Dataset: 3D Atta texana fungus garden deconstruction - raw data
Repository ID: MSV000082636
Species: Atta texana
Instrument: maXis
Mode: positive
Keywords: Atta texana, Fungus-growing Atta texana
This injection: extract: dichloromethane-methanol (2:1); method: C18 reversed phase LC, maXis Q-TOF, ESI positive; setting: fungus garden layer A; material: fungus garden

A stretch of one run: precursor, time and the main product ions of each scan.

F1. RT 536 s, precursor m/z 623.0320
289.9431 : 5; 329.9584 : 4; 331.9526 : 9; 351.9564 : 7; 393.9676 : 19; 395.9650 : 5; 413.9757 : 14; 415.9706 : 13; 429.3716 : 5; 455.9875 : 17; 457.9821 : 7; 475.9924 : 20; 477.9885 : 39; 478.9891 : 4; 540.0050 : 83; 541.0073 : 9; 558.0159 : 33; 623.0317 : 100

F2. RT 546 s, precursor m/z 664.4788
175.1432 : 10; 185.1301 : 10; 214.1168 : 11; 216.1353 : 13; 234.1470 : 14; 261.1274 : 10; 288.1165 : 10; 306.1366 : 13; 324.1456 : 10; 334.1951 : 20; 336.2115 : 17; 380.2039 : 14; 492.3302 : 14; 552.3560 : 43; 622.0455 : 11; 661.5134 : 11; 662.5055 : 22; 664.4758 : 100

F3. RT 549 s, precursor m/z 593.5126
95.0820 : 7; 107.0818 : 4; 109.0968 : 7; 123.1156 : 5; 135.1127 : 4; 137.1304 : 4; 147.1145 : 5; 175.1461 : 5; 239.2353 : 8; 245.2256 : 9; 257.2442 : 4; 263.2342 : 12; 313.2719 : 100; 314.2744 : 23; 337.2717 : 51; 338.2749 : 8; 575.5011 : 12; 576.4987 : 4

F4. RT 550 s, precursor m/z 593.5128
95.0830 : 9; 107.0838 : 9; 109.0967 : 12; 123.1133 : 7; 133.0967 : 4; 135.1178 : 5; 161.1293 : 5; 163.1449 : 6; 239.2349 : 11; 245.2267 : 10; 257.2440 : 5; 263.2373 : 16; 313.2709 : 100; 314.2766 : 24; 337.2725 : 63; 338.2747 : 19; 575.5041 : 14; 576.5096 : 6

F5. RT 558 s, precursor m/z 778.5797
124.0903 : 2; 127.1107 : 1; 151.0736 : 2; 161.1325 : 1; 163.1466 : 2; 164.1524 : 2; 184.0714 : 19; 191.1012 : 2; 203.1427 : 2; 261.2123 : 1; 269.1851 : 2; 341.3037 : 3; 411.3586 : 2; 496.3272 : 1; 497.3166 : 2; 775.5223 : 3; 776.5521 : 2; 778.5799 : 100

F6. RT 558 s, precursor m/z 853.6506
191.1470 : 7; 242.1475 : 6; 270.1492 : 13; 279.1595 : 7; 288.1565 : 20; 291.1849 : 7; 306.1684 : 22; 307.1691 : 7; 316.1530 : 9; 334.1648 : 100; 335.1703 : 27; 350.1610 : 7; 352.1757 : 84; 353.1825 : 13; 464.2917 : 12; 519.3502 : 6; 520.3436 : 9; 853.6523 : 22

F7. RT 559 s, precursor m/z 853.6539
243.1311 : 9; 243.1614 : 8; 260.1689 : 8; 268.1142 : 7; 270.1481 : 8; 288.1603 : 14; 306.1711 : 16; 316.1534 : 11; 332.1426 : 7; 334.1625 : 73; 335.1677 : 19; 352.1747 : 100; 353.1785 : 13; 355.0754 : 8; 464.3080 : 8; 598.4013 : 8; 752.5729 : 8; 853.6537 : 13

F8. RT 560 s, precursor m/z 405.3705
95.0818 : 26; 111.0770 : 22; 121.0622 : 11; 137.0576 : 6; 139.0724 : 79; 140.0748 : 7; 153.0883 : 48; 157.0844 : 11; 167.1049 : 49; 181.1208 : 36; 195.1365 : 25; 209.1526 : 34; 223.1655 : 9; 237.1835 : 16; 251.1965 : 14; 265.2216 : 10; 279.2277 : 10; 405.3697 : 100

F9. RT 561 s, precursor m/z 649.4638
149.0579 : 7; 167.0681 : 5; 177.0546 : 5; 179.1428 : 5; 195.0629 : 11; 213.0736 : 76; 214.0735 : 8; 232.0931 : 5; 305.1701 : 8; 423.1956 : 12; 477.3173 : 18; 535.3223 : 19; 536.3273 : 9; 537.3380 : 16; 589.4435 : 23; 590.4513 : 8; 647.4481 : 42; 649.4656 : 100

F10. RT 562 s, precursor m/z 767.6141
210.0739 : 6; 216.1343 : 7; 234.1487 : 9; 244.1312 : 12; 262.1421 : 16; 280.1530 : 11; 288.1224 : 9; 290.1385 : 18; 306.1326 : 15; 308.1479 : 100; 309.1498 : 21; 324.1417 : 6; 326.1562 : 6; 382.2224 : 10; 424.2654 : 9; 554.4045 : 6; 666.5311 : 10; 767.6122 : 9

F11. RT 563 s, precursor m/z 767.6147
216.1368 : 7; 234.1442 : 6; 244.1319 : 11; 251.0892 : 4; 262.1418 : 16; 266.1381 : 3; 280.1544 : 6; 288.1188 : 4; 290.1382 : 18; 306.1301 : 7; 308.1460 : 100; 309.1511 : 15; 324.1436 : 4; 326.1571 : 14; 327.1633 : 4; 452.3376 : 3; 765.6095 : 3; 767.6120 : 8

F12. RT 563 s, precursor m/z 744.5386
244.1306 : 5; 251.0901 : 6; 253.1035 : 4; 262.1415 : 4; 264.2693 : 13; 290.1383 : 5; 305.1711 : 5; 308.1478 : 26; 309.1537 : 5; 363.1685 : 4; 419.2333 : 4; 460.2700 : 7; 572.3960 : 9; 632.4150 : 7; 684.5186 : 18; 685.5136 : 9; 742.5269 : 10; 744.5380 : 100

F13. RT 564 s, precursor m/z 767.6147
216.1350 : 8; 234.1479 : 9; 244.1294 : 6; 251.0907 : 20; 262.1424 : 17; 263.1452 : 4; 272.1301 : 5; 280.1515 : 12; 288.1228 : 6; 290.1372 : 15; 306.1340 : 11; 308.1484 : 100; 309.1503 : 20; 311.1132 : 4; 326.1582 : 9; 438.2805 : 6; 452.3387 : 5; 767.6147 : 8

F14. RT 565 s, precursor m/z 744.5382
244.1292 : 6; 251.0903 : 49; 252.0939 : 5; 262.1440 : 7; 264.2671 : 6; 269.0960 : 4; 290.1415 : 3; 299.0609 : 3; 308.1434 : 15; 309.1533 : 5; 572.3943 : 5; 573.4073 : 4; 632.4090 : 9; 633.4093 : 6; 684.5142 : 17; 685.5201 : 5; 742.5240 : 10; 744.5402 : 100

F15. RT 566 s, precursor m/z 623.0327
289.9391 : 8; 291.9359 : 5; 311.9482 : 5; 331.9542 : 13; 351.9591 : 11; 373.9634 : 5; 393.9678 : 28; 395.9673 : 6; 413.9781 : 18; 415.9716 : 19; 455.9853 : 24; 457.9815 : 8; 475.9926 : 21; 477.9877 : 42; 540.0053 : 100; 541.0089 : 9; 558.0168 : 31; 623.0320 : 84

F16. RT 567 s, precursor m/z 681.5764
155.1038 : 5; 163.1093 : 5; 190.1201 : 8; 192.1392 : 24; 193.1386 : 5; 220.0952 : 21; 225.0734 : 7; 234.1097 : 7; 238.1084 : 6; 262.1063 : 64; 263.1097 : 16; 264.1223 : 100; 265.1234 : 18; 280.1168 : 34; 282.1320 : 34; 283.1307 : 4; 335.1671 : 4; 351.2271 : 4

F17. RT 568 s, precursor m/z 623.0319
289.9417 : 8; 291.9396 : 7; 331.9533 : 14; 351.9602 : 14; 353.9572 : 6; 393.9700 : 28; 395.9644 : 7; 413.9776 : 11; 415.9710 : 16; 455.9857 : 21; 457.9833 : 8; 475.9938 : 24; 477.9892 : 41; 478.9874 : 7; 540.0052 : 97; 541.0094 : 15; 558.0157 : 38; 623.0310 : 100

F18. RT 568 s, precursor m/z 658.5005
165.0900 : 5; 177.1236 : 2; 205.1215 : 2; 227.0866 : 3; 265.1261 : 2; 322.1208 : 3; 416.2391 : 3; 429.3642 : 4; 432.2336 : 8; 434.2498 : 11; 435.2519 : 3; 544.3597 : 22; 545.3679 : 6; 546.3740 : 39; 547.3812 : 8; 548.3807 : 2; 656.4862 : 46; 658.4987 : 100

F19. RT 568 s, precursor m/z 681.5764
163.1091 : 6; 168.0995 : 3; 190.1207 : 12; 192.1366 : 24; 193.1422 : 3; 218.1178 : 5; 220.0925 : 9; 225.0755 : 3; 236.1261 : 19; 238.1373 : 4; 262.1037 : 37; 263.1072 : 6; 264.1214 : 100; 265.1225 : 13; 280.1153 : 15; 282.1326 : 33; 283.1382 : 7; 679.4705 : 3

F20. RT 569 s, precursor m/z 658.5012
121.0975 : 2; 165.0873 : 2; 191.0998 : 2; 197.1152 : 1; 225.0715 : 2; 227.0859 : 2; 228.0945 : 2; 282.1252 : 1; 432.2334 : 4; 434.2501 : 6; 435.2516 : 3; 544.3593 : 6; 545.3611 : 3; 546.3746 : 34; 547.3796 : 9; 548.3914 : 2; 656.4849 : 12; 658.5005 : 100

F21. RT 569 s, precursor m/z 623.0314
285.9516 : 5; 287.9464 : 6; 289.9401 : 9; 331.9523 : 10; 351.9573 : 8; 353.9560 : 6; 393.9697 : 20; 411.9838 : 6; 413.9736 : 14; 415.9715 : 18; 455.9854 : 20; 457.9778 : 7; 475.9926 : 23; 477.9874 : 40; 540.0049 : 100; 541.0098 : 14; 558.0196 : 35; 623.0336 : 82

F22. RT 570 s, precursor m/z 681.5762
95.0831 : 2; 121.0650 : 2; 163.1059 : 4; 168.0996 : 3; 177.1614 : 2; 190.1206 : 12; 192.1348 : 16; 213.1575 : 2; 218.1160 : 5; 236.1241 : 10; 238.1437 : 3; 262.1082 : 3; 264.1204 : 100; 265.1256 : 15; 280.1154 : 2; 282.1317 : 46; 283.1351 : 7; 421.3380 : 2

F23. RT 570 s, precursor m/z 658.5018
135.0788 : 1; 165.0879 : 2; 207.0625 : 2; 225.0724 : 3; 227.0875 : 3; 264.1225 : 1; 265.1227 : 2; 285.1292 : 2; 322.1296 : 1; 416.2354 : 2; 434.2510 : 12; 546.3751 : 29; 547.3797 : 8; 548.3856 : 1; 549.3445 : 2; 655.5139 : 1; 656.4838 : 4; 658.5010 : 100

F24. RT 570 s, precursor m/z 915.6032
520.2492 : 9; 533.2511 : 6; 548.2773 : 5; 579.2244 : 19; 580.2201 : 6; 592.2597 : 7; 593.2756 : 18; 594.2796 : 6; 621.2387 : 7; 623.2598 : 5; 638.2328 : 7; 639.2478 : 25; 640.2516 : 7; 659.3591 : 17; 660.3692 : 4; 829.5089 : 4; 899.5343 : 5; 915.6031 : 100

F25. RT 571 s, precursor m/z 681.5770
105.0681 : 13; 121.0978 : 13; 165.1236 : 19; 168.1015 : 17; 190.1178 : 36; 191.1126 : 14; 192.1361 : 24; 193.1197 : 12; 207.0616 : 14; 209.1133 : 23; 225.0747 : 17; 236.1225 : 27; 262.1048 : 53; 264.1216 : 100; 265.1226 : 43; 280.1138 : 36; 282.1331 : 65; 679.4589 : 12

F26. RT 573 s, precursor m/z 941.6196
149.1370 : 4; 157.1198 : 5; 203.1775 : 6; 310.1936 : 4; 313.2720 : 8; 314.2773 : 4; 347.0897 : 4; 365.2425 : 5; 578.5185 : 6; 596.4625 : 4; 611.5164 : 4; 659.3661 : 9; 660.3765 : 4; 663.2090 : 7; 664.2078 : 5; 773.6423 : 4; 937.5568 : 4; 941.6233 : 100

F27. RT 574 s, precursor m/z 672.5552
111.0421 : 4; 135.1144 : 2; 163.1091 : 4; 165.0885 : 100; 166.0915 : 11; 177.0877 : 5; 181.1196 : 34; 182.1237 : 4; 191.1041 : 2; 203.1042 : 7; 205.1200 : 4; 217.1205 : 10; 385.2357 : 3; 427.3543 : 8; 428.3560 : 2; 429.3701 : 7; 430.3725 : 2; 609.4854 : 3

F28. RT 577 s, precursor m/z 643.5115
177.0858 : 100; 178.0876 : 8; 179.0995 : 2; 191.0981 : 3; 193.1178 : 47; 194.1194 : 5; 209.1523 : 3; 265.1745 : 3; 337.2336 : 33; 338.2357 : 6; 353.2667 : 3; 497.3806 : 9; 498.3823 : 2

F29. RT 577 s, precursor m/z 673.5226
165.0867 : 7; 177.0861 : 100; 178.0889 : 7; 179.1024 : 3; 181.1184 : 8; 193.1170 : 32; 194.1219 : 4; 249.1445 : 3; 265.1747 : 23; 266.1778 : 5; 267.1802 : 3; 281.2049 : 2; 337.2328 : 45; 338.2380 : 10; 353.2703 : 2; 425.3222 : 4; 497.3802 : 5; 498.3803 : 2

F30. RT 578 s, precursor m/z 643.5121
95.0852 : 2; 177.0863 : 100; 178.0880 : 11; 179.1026 : 2; 191.1023 : 3; 193.1169 : 44; 194.1216 : 5; 209.1466 : 5; 235.1685 : 2; 265.1769 : 5; 305.2473 : 2; 337.2330 : 32; 338.2380 : 7; 353.2618 : 3; 354.2656 : 2; 497.3810 : 11; 498.3850 : 3; 499.3855 : 1

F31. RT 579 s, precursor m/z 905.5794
533.2392 : 2; 549.2448 : 2; 567.2585 : 39; 568.2610 : 16; 569.2632 : 3; 592.2659 : 2; 593.2751 : 6; 594.2664 : 2; 609.2706 : 3; 626.2705 : 43; 627.2800 : 100; 628.2843 : 33; 629.2864 : 11; 825.5316 : 2; 885.5610 : 7; 886.5577 : 2; 903.5609 : 8; 905.5809 : 94

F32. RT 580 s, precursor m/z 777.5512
179.1513 : 3; 184.0723 : 11; 185.0397 : 4; 251.1385 : 7; 265.0721 : 3; 294.2126 : 3; 297.1497 : 3; 313.2697 : 6; 337.2644 : 4; 391.2535 : 4; 409.2713 : 5; 497.3080 : 23; 498.3043 : 3; 521.3040 : 15; 521.3928 : 3; 522.3133 : 7; 775.5340 : 5; 777.5461 : 100

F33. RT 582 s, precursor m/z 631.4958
219.1642 : 3; 292.2297 : 3; 306.2820 : 3; 342.2085 : 3; 349.2462 : 3; 418.2523 : 16; 419.2482 : 5; 474.3105 : 100; 475.3156 : 25; 476.3195 : 3; 530.3772 : 54; 531.3785 : 19; 532.3934 : 2; 586.4354 : 24; 587.4498 : 6; 588.4429 : 3; 628.5413 : 2; 629.4595 : 3

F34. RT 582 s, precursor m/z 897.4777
149.0550 : 17; 163.1066 : 41; 205.1205 : 10; 219.1660 : 12; 260.1368 : 8; 283.1436 : 7; 355.0654 : 12; 362.1634 : 18; 415.1825 : 12; 416.1709 : 11; 471.2325 : 10; 563.2252 : 100; 564.2316 : 44; 619.2914 : 81; 620.2908 : 16; 675.3534 : 32; 676.3699 : 15; 677.3618 : 8

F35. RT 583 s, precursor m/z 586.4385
147.1218 : 4; 151.1506 : 4; 226.1006 : 3; 281.2611 : 4; 286.1508 : 4; 362.1853 : 16; 363.1971 : 4; 373.2138 : 3; 418.2501 : 48; 419.2531 : 15; 474.3107 : 100; 475.3142 : 25; 476.3234 : 3; 530.3740 : 36; 531.3882 : 6; 534.2603 : 3; 558.0216 : 5; 586.4391 : 4

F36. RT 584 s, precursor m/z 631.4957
145.0977 : 2; 163.1507 : 3; 255.1731 : 2; 313.2697 : 2; 319.2177 : 2; 320.1814 : 2; 337.2697 : 3; 342.2180 : 2; 362.1806 : 6; 418.2509 : 20; 419.2519 : 7; 474.3123 : 100; 475.3191 : 23; 476.3125 : 5; 530.3717 : 50; 531.3755 : 22; 586.4421 : 23; 587.4376 : 13

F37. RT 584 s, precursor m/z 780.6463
184.0732 : 10; 233.1265 : 5; 251.1380 : 13; 267.0844 : 12; 279.1326 : 25; 297.1426 : 10; 391.2579 : 100; 392.2621 : 41; 409.2646 : 27; 411.3598 : 6; 521.3893 : 30; 522.3983 : 15; 577.4522 : 9; 623.4498 : 6; 651.5206 : 10; 735.5906 : 21; 777.5504 : 22; 778.5567 : 20

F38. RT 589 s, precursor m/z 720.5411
234.1475 : 7; 260.1271 : 10; 278.1370 : 20; 324.1421 : 23; 384.1581 : 5; 390.2693 : 7; 392.2766 : 5; 436.2723 : 15; 437.2722 : 5; 452.3074 : 5; 454.2728 : 8; 496.2918 : 25; 497.2955 : 10; 548.3922 : 13; 608.4123 : 54; 609.4214 : 20; 610.4205 : 5; 720.5444 : 100

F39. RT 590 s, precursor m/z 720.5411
234.1465 : 13; 260.1302 : 10; 262.1419 : 9; 278.1373 : 22; 280.1503 : 11; 306.1360 : 8; 324.1410 : 22; 372.2472 : 8; 390.2640 : 8; 436.2675 : 16; 452.3015 : 12; 496.2897 : 55; 497.2937 : 9; 564.4244 : 6; 608.4177 : 49; 609.4175 : 15; 610.4124 : 7; 720.5385 : 100

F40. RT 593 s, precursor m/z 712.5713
135.1131 : 7; 149.0540 : 30; 155.1373 : 7; 173.1339 : 8; 177.0501 : 10; 195.0633 : 7; 211.0557 : 9; 221.0427 : 19; 239.0521 : 100; 240.0530 : 7; 241.0702 : 38; 257.0614 : 26; 295.1227 : 19; 313.1289 : 20; 315.1393 : 7; 351.1778 : 9; 597.4789 : 9; 617.4522 : 9

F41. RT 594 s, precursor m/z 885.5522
151.1141 : 5; 225.0381 : 4; 303.1937 : 5; 353.2701 : 5; 359.0359 : 4; 429.0880 : 4; 533.2510 : 46; 534.2542 : 13; 591.2536 : 6; 592.2666 : 28; 593.2744 : 100; 594.2867 : 22; 815.6361 : 5; 867.5448 : 31; 868.5511 : 22; 869.5406 : 10; 883.5427 : 4; 885.5447 : 20

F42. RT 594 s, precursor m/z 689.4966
161.0798 : 5; 162.0993 : 6; 169.1623 : 9; 207.0926 : 6; 223.0519 : 12; 239.0470 : 6; 240.0612 : 6; 241.0651 : 9; 410.2029 : 6; 410.3411 : 6; 465.2394 : 9; 577.3710 : 34; 578.3776 : 12; 579.3819 : 31; 580.4040 : 11; 685.6102 : 6; 687.5323 : 8; 689.4958 : 100

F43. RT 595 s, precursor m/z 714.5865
149.0552 : 9; 151.0771 : 9; 169.0462 : 19; 179.0327 : 9; 179.0675 : 8; 195.0630 : 8; 197.0770 : 13; 221.0431 : 43; 222.0434 : 8; 223.0590 : 18; 239.0522 : 24; 241.0675 : 100; 242.0704 : 20; 259.0816 : 10; 297.1333 : 19; 315.1424 : 7; 597.4852 : 9; 617.4464 : 15

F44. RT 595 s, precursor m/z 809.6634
169.0453 : 11; 187.0601 : 7; 199.1527 : 6; 244.1325 : 32; 246.1438 : 13; 262.1559 : 6; 274.1358 : 8; 290.1370 : 35; 291.1396 : 10; 317.2555 : 7; 318.1336 : 10; 334.1255 : 20; 335.1759 : 7; 336.1393 : 100; 337.1394 : 8; 354.1563 : 11; 392.2012 : 13; 522.3372 : 6

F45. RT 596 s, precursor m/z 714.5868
169.0487 : 20; 179.0298 : 9; 195.0622 : 15; 196.0641 : 7; 197.0769 : 15; 221.0434 : 51; 223.0578 : 14; 239.0553 : 26; 241.0677 : 100; 242.0712 : 9; 257.0660 : 10; 259.0816 : 8; 295.1136 : 7; 297.1335 : 6; 313.1216 : 9; 315.1455 : 7; 617.4645 : 13; 619.4675 : 12

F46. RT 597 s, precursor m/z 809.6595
169.0477 : 8; 244.1321 : 18; 246.1458 : 19; 247.1461 : 9; 274.1401 : 7; 290.1379 : 40; 291.1412 : 6; 292.1470 : 6; 308.1516 : 10; 316.1158 : 9; 318.1339 : 9; 334.1148 : 6; 336.1423 : 100; 337.1442 : 17; 350.1943 : 9; 392.2059 : 16; 410.2213 : 7; 480.3395 : 9

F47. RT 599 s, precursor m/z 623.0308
125.9875 : 7; 289.9477 : 7; 291.9355 : 8; 329.9564 : 7; 331.9541 : 13; 332.9490 : 8; 351.9554 : 8; 393.9663 : 19; 413.9731 : 21; 415.9738 : 14; 416.9623 : 8; 455.9835 : 22; 475.9945 : 25; 477.9891 : 42; 540.0049 : 82; 541.0139 : 8; 558.0138 : 40; 623.0292 : 100

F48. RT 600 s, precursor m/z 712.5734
107.0842 : 9; 109.0967 : 8; 149.0564 : 15; 169.0798 : 7; 177.0525 : 12; 195.0599 : 17; 197.0819 : 7; 221.0412 : 22; 239.0549 : 100; 241.0676 : 12; 257.0707 : 8; 259.0797 : 7; 261.2175 : 8; 313.1240 : 7; 505.4930 : 8; 595.4636 : 14; 597.4922 : 11; 614.4756 : 7

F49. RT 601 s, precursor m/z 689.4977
97.0604 : 7; 119.0872 : 8; 123.0765 : 7; 125.1035 : 6; 139.1141 : 7; 147.1176 : 10; 215.1750 : 9; 232.1795 : 6; 241.0732 : 8; 353.1198 : 10; 431.2941 : 7; 465.2455 : 16; 577.3644 : 39; 578.3541 : 10; 687.4680 : 6; 687.5197 : 7; 687.5551 : 6; 689.4956 : 100

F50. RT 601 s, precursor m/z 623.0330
289.9440 : 14; 290.9277 : 14; 331.9519 : 10; 333.9459 : 9; 351.9563 : 23; 373.9650 : 9; 393.9680 : 21; 413.9749 : 15; 415.9673 : 27; 455.9852 : 14; 475.9934 : 27; 477.9886 : 44; 478.9898 : 12; 540.0062 : 86; 541.0085 : 16; 558.0140 : 37; 559.0273 : 9; 623.0356 : 100

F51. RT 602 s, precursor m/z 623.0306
125.9914 : 8; 290.9235 : 9; 311.9519 : 7; 331.9553 : 9; 332.9471 : 7; 351.9553 : 8; 393.9690 : 27; 411.9734 : 7; 413.9779 : 22; 414.9766 : 9; 415.9742 : 24; 455.9937 : 8; 475.9904 : 28; 477.9911 : 38; 540.0030 : 100; 541.0020 : 19; 558.0126 : 29; 623.0312 : 82

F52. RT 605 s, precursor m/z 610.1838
167.0539 : 40; 221.0810 : 16; 239.0928 : 88; 240.0982 : 15; 266.9987 : 12; 281.0492 : 14; 285.0092 : 48; 299.0597 : 74; 300.0624 : 17; 303.0184 : 20; 333.2011 : 28; 344.9770 : 12; 355.0675 : 100; 356.0682 : 38; 357.0671 : 17; 415.0376 : 11; 418.9932 : 23; 419.9963 : 18

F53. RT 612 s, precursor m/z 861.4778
107.0828 : 3; 121.0994 : 5; 145.0994 : 8; 161.1266 : 4; 181.1192 : 4; 270.9817 : 5; 329.0230 : 4; 377.3129 : 3; 583.2464 : 14; 584.2663 : 10; 587.4609 : 4; 605.2424 : 11; 606.2462 : 4; 615.4745 : 4; 616.5163 : 3; 673.5294 : 4; 789.4903 : 3; 861.4766 : 100

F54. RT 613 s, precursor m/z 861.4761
109.1006 : 5; 173.0774 : 3; 173.1294 : 4; 189.1681 : 5; 243.1419 : 5; 250.0039 : 4; 270.9806 : 4; 283.1140 : 4; 301.2505 : 3; 311.2732 : 4; 327.2293 : 4; 329.0367 : 4; 341.3162 : 4; 583.2429 : 13; 584.2582 : 6; 605.2388 : 27; 606.2457 : 12; 861.4794 : 100

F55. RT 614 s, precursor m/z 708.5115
121.1031 : 4; 243.1957 : 3; 439.1996 : 14; 440.2087 : 7; 495.2628 : 87; 496.2653 : 25; 497.2645 : 6; 551.3285 : 100; 552.3307 : 42; 553.3390 : 5; 607.3896 : 68; 608.3954 : 31; 609.3867 : 5; 613.4902 : 4; 663.4494 : 46; 664.4640 : 23; 706.5157 : 4; 706.5939 : 11

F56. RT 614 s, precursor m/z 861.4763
107.0848 : 4; 110.0953 : 3; 151.1506 : 4; 201.1573 : 6; 270.9818 : 4; 270.9998 : 6; 301.2055 : 5; 314.2852 : 4; 329.0233 : 4; 379.2332 : 4; 407.3192 : 4; 583.2612 : 10; 584.2591 : 4; 585.2546 : 6; 605.2349 : 9; 606.2523 : 5; 705.5334 : 4; 861.4768 : 100

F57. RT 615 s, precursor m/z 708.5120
383.1391 : 3; 439.2022 : 18; 440.2056 : 5; 495.2647 : 96; 496.2685 : 29; 497.2706 : 5; 551.3278 : 100; 552.3309 : 32; 553.3336 : 7; 607.3907 : 78; 608.3939 : 32; 609.3982 : 6; 663.4527 : 48; 664.4569 : 21; 665.4584 : 5; 708.5145 : 1

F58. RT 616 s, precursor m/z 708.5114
383.1396 : 2; 439.2015 : 19; 440.2061 : 5; 495.2644 : 98; 496.2686 : 27; 497.2708 : 5; 551.3276 : 100; 552.3314 : 31; 553.3335 : 7; 607.3906 : 76; 608.3945 : 29; 609.3979 : 7; 663.4545 : 43; 664.4579 : 19; 665.4600 : 5

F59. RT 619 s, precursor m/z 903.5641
520.2444 : 7; 533.2487 : 7; 565.2483 : 9; 592.2638 : 5; 593.2748 : 13; 594.2729 : 5; 624.2618 : 4; 629.2349 : 5; 674.3093 : 8; 675.3201 : 100; 676.3237 : 48; 677.3212 : 9; 827.5449 : 4; 886.5618 : 6; 887.5689 : 6; 888.5604 : 8; 901.5444 : 5; 903.5684 : 59

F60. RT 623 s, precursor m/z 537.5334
254.2439 : 2; 281.2930 : 13; 282.2773 : 100; 283.2791 : 19; 284.2791 : 2; 299.3030 : 17; 310.3053 : 3

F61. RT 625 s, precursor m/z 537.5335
254.2449 : 2; 281.2927 : 12; 282.2771 : 100; 283.2798 : 21; 284.2863 : 2; 299.3038 : 11; 300.3057 : 3; 310.3089 : 1

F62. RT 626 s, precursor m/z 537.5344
281.2939 : 14; 282.2771 : 100; 283.2799 : 18; 284.2828 : 2; 299.3034 : 11; 300.3051 : 3; 310.3092 : 2

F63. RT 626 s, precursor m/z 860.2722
133.0958 : 21; 184.0682 : 18; 240.0835 : 19; 261.2205 : 19; 299.0639 : 24; 355.0665 : 44; 357.0790 : 20; 359.0245 : 24; 419.3503 : 18; 565.2494 : 44; 567.2442 : 20; 583.2538 : 85; 584.2526 : 48; 585.2858 : 21; 605.2359 : 100; 606.2409 : 41; 607.2207 : 30; 860.2606 : 21

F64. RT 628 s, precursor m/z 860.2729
150.0433 : 15; 225.0450 : 17; 239.0928 : 26; 262.2480 : 13; 299.0605 : 16; 355.0689 : 22; 356.0627 : 25; 359.0232 : 26; 360.0347 : 13; 415.0429 : 15; 503.2409 : 21; 521.2484 : 16; 565.2450 : 15; 583.2523 : 61; 584.2634 : 26; 605.2371 : 100; 606.2390 : 56; 857.1846 : 15

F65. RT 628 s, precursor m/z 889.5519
533.2462 : 9; 549.2515 : 5; 551.2299 : 60; 552.2332 : 19; 592.2648 : 6; 593.2784 : 37; 594.2766 : 15; 609.2643 : 12; 610.2404 : 22; 611.2495 : 100; 612.2559 : 31; 613.2510 : 7; 613.4999 : 6; 614.4843 : 6; 615.4876 : 7; 886.5452 : 7; 887.5056 : 8; 889.5592 : 58

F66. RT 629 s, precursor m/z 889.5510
376.2502 : 6; 533.2487 : 9; 551.2252 : 48; 552.2318 : 24; 592.2725 : 24; 593.2729 : 47; 594.2798 : 30; 595.3008 : 8; 609.2758 : 9; 610.2521 : 24; 611.2468 : 100; 612.2581 : 19; 613.2579 : 11; 613.4720 : 9; 614.4763 : 9; 887.4843 : 32; 887.5684 : 22; 889.5551 : 55

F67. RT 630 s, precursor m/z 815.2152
167.0530 : 61; 225.0411 : 36; 239.0935 : 80; 240.0933 : 22; 262.2524 : 27; 266.9941 : 16; 285.0088 : 36; 299.0615 : 94; 300.0616 : 31; 301.0595 : 20; 303.0176 : 29; 344.9771 : 16; 355.0704 : 100; 356.0693 : 35; 357.0670 : 28; 359.0311 : 41; 373.0749 : 17; 418.9993 : 19

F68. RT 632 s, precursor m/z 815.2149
149.0379 : 16; 167.0554 : 51; 225.0415 : 44; 239.0941 : 76; 240.0949 : 15; 285.0113 : 44; 286.0057 : 13; 299.0576 : 69; 300.0588 : 32; 301.0586 : 16; 303.0175 : 15; 344.9752 : 15; 355.0704 : 100; 356.0720 : 50; 357.0669 : 15; 359.0267 : 52; 360.0263 : 18; 415.0365 : 21

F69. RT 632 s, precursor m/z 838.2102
167.0532 : 44; 225.0416 : 28; 239.0924 : 82; 240.0932 : 26; 241.0902 : 37; 285.0112 : 20; 299.0606 : 78; 300.0594 : 51; 301.0557 : 53; 355.0681 : 85; 356.0696 : 63; 357.0657 : 100; 358.0659 : 33; 359.0291 : 23; 359.0615 : 19; 361.0227 : 29; 613.4782 : 27; 838.2004 : 28

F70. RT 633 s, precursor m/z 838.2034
167.0526 : 53; 225.0412 : 30; 239.0927 : 89; 240.0957 : 37; 241.0900 : 51; 285.0079 : 22; 299.0598 : 81; 300.0597 : 58; 301.0586 : 62; 355.0683 : 79; 356.0685 : 75; 357.0666 : 100; 358.0653 : 41; 359.0280 : 34; 361.0265 : 26; 417.0329 : 22; 613.4791 : 30; 838.1966 : 42

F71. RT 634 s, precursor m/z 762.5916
262.1433 : 6; 280.1492 : 15; 334.2006 : 9; 380.1992 : 15; 382.2288 : 6; 392.2773 : 14; 408.2034 : 9; 449.3444 : 8; 492.3262 : 14; 494.3554 : 23; 606.4694 : 13; 607.4710 : 7; 649.4646 : 6; 650.4650 : 33; 651.4670 : 17; 652.4752 : 6; 759.6029 : 6; 762.5892 : 100

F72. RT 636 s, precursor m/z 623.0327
247.9284 : 9; 289.9411 : 10; 291.9416 : 16; 331.9473 : 17; 351.9611 : 11; 393.9700 : 32; 413.9762 : 15; 415.9718 : 23; 416.9496 : 9; 455.9834 : 35; 475.9919 : 20; 477.9885 : 48; 478.9804 : 10; 540.0049 : 100; 541.0112 : 22; 558.0191 : 42; 621.4371 : 9; 623.0331 : 71

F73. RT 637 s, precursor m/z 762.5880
128.0328 : 5; 240.1582 : 7; 262.1360 : 6; 288.1288 : 4; 306.1320 : 9; 309.2528 : 6; 316.1161 : 5; 324.1382 : 7; 351.2114 : 6; 436.2570 : 5; 492.3290 : 6; 494.3459 : 17; 538.3304 : 11; 606.4746 : 7; 650.4642 : 44; 651.4732 : 17; 759.6268 : 5; 762.5865 : 100

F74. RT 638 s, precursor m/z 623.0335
269.9308 : 9; 287.9445 : 11; 289.9395 : 9; 290.9219 : 8; 311.9472 : 8; 331.9513 : 15; 351.9709 : 8; 393.9708 : 29; 413.9744 : 20; 415.9673 : 14; 455.9888 : 39; 457.9814 : 13; 475.9879 : 18; 477.9875 : 41; 540.0040 : 73; 541.0138 : 11; 558.0148 : 29; 623.0301 : 100
